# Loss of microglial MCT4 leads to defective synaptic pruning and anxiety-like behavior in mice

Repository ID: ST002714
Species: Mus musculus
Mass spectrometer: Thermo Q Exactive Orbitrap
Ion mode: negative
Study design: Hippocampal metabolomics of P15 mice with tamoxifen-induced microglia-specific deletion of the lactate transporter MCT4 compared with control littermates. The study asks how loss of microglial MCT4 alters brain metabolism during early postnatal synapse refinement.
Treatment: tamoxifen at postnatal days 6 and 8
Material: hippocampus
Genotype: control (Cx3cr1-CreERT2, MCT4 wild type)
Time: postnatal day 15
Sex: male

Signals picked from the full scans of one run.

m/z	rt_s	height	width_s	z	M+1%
83.032	28	3.5e3	5	-	-
200.910	28	3.2e3	16	-	-
238.954	29	2.2e4	10	-	-
208.960	29	7.3e3	14	-	-
215.009	29	6.2e3	7	-	-
158.977	29	6.0e3	14	-	-
206.979	29	5.5e3	9	-	-
180.965	29	5.5e3	9	-	-
236.992	29	5.3e3	10	-	-
152.970	29	5.0e3	11	-	-
256.959	29	4.9e3	8	-	-
134.959	29	4.5e3	11	-	-
200.968	29	3.9e3	15	-	-
222.914	29	3.8e3	15	-	-
178.948	29	3.3e3	5	-	-
146.960	30	8.8e4	10	-	-
174.991	30	7.7e4	10	-	-
174.955	30	7.5e4	12	-	-
201.025	30	2.4e4	17	-	-
196.943	30	2.3e4	10	-	-
218.006	30	1.9e4	10	-	-
224.938	30	1.6e4	10	-	-
252.969	30	1.0e4	10	-	-
222.976	30	7.8e3	12	-	-
159.014	30	7.2e3	9	-	-
172.885	30	6.7e3	9	-	-
144.998	30	5.8e3	11	-	-
214.948	30	4.4e3	17	-	-
196.935	30	4.0e3	10	-	-
184.937	30	4.0e3	13	-	-
200.944	30	3.7e3	3	-	-
90.970	30	5.1e4	10	-	-
118.965	30	4.5e4	10	-	-
172.993	30	1.4e4	10	-	-
228.964	30	8.1e3	7	-	-
242.979	30	4.8e3	7	-	-
342.044	31	5.0e4	2	-	-
187.009	31	2.0e4	11	-	-
216.051	31	6.1e4	3	-	-
201.561	31	4.8e4	2	-	-
200.055	31	4.7e4	2	-	-
370.056	31	4.6e4	2	-	-
289.067	31	4.3e4	2	-	-
607.174	31	3.3e4	2	-	-
244.046	31	2.4e4	2	-	-
240.051	31	2.3e4	2	-	-
155.045	31	1.8e4	3	-	-
108.036	31	1.4e4	2	-	-
75.771	31	9.9e3	2	-	-
230.529	31	8.3e4	2	-	-
500.113	31	5.9e4	1	-	-
401.050	31	5.6e4	2	-	-
478.131	31	5.6e4	1	-	-
276.963	31	4.0e4	1	-	-
376.043	31	3.2e4	2	-	-
462.066	31	2.6e4	2	-	-
353.004	31	2.0e4	2	-	-
360.048	31	1.7e4	2	-	-
121.518	31	1.4e4	2	-	-
409.017	31	1.3e4	2	-	-
320.978	31	1.1e4	2	-	-
349.088	32	8.8e4	2	-	-
207.014	32	8.6e4	4	-	-
242.028	32	8.4e4	2	-	-
479.108	32	6.9e4	2	-	-
256.043	32	6.6e4	2	-	-
194.996	32	4.5e4	2	-	-
281.045	32	4.4e4	2	-	-
271.971	32	4.4e4	2	-	-
289.981	32	4.0e4	2	-	-
67.343	32	3.9e4	2	-	-
330.044	32	3.8e4	2	-	-
406.006	32	3.6e4	2	-	-
152.985	32	2.5e4	2	-	-
168.529	32	2.5e4	2	-	-
159.984	32	2.5e4	1	-	-
628.056	32	2.3e4	2	-	-
536.068	32	2.2e4	1	-	-
151.526	32	2.2e4	2	-	-
306.939	32	2.1e4	3	-	-
313.066	32	2.0e4	2	-	-
167.521	32	1.9e4	2	-	-
258.073	32	1.8e4	2	-	-
243.062	32	1.7e4	2	-	-
271.057	32	1.7e4	2	-	-
256.031	32	1.6e4	1	-	-
130.533	32	1.6e4	2	-	-
291.977	32	1.6e4	2	-	-
333.528	32	1.5e4	2	-	-
204.050	32	1.2e4	2	-	-
79.956	32	8.7e3	1	-	-
73.028	32	9.4e4	3	-	-
324.050	32	9.4e4	4	-	-
112.039	32	7.7e4	2	-	-
182.995	32	7.1e4	2	-	-
98.954	32	5.1e4	3	-	-
336.050	32	5.0e4	2	-	-
293.990	32	5.0e4	1	-	-
231.061	32	4.4e4	2	-	-
214.968	32	4.1e4	2	-	-
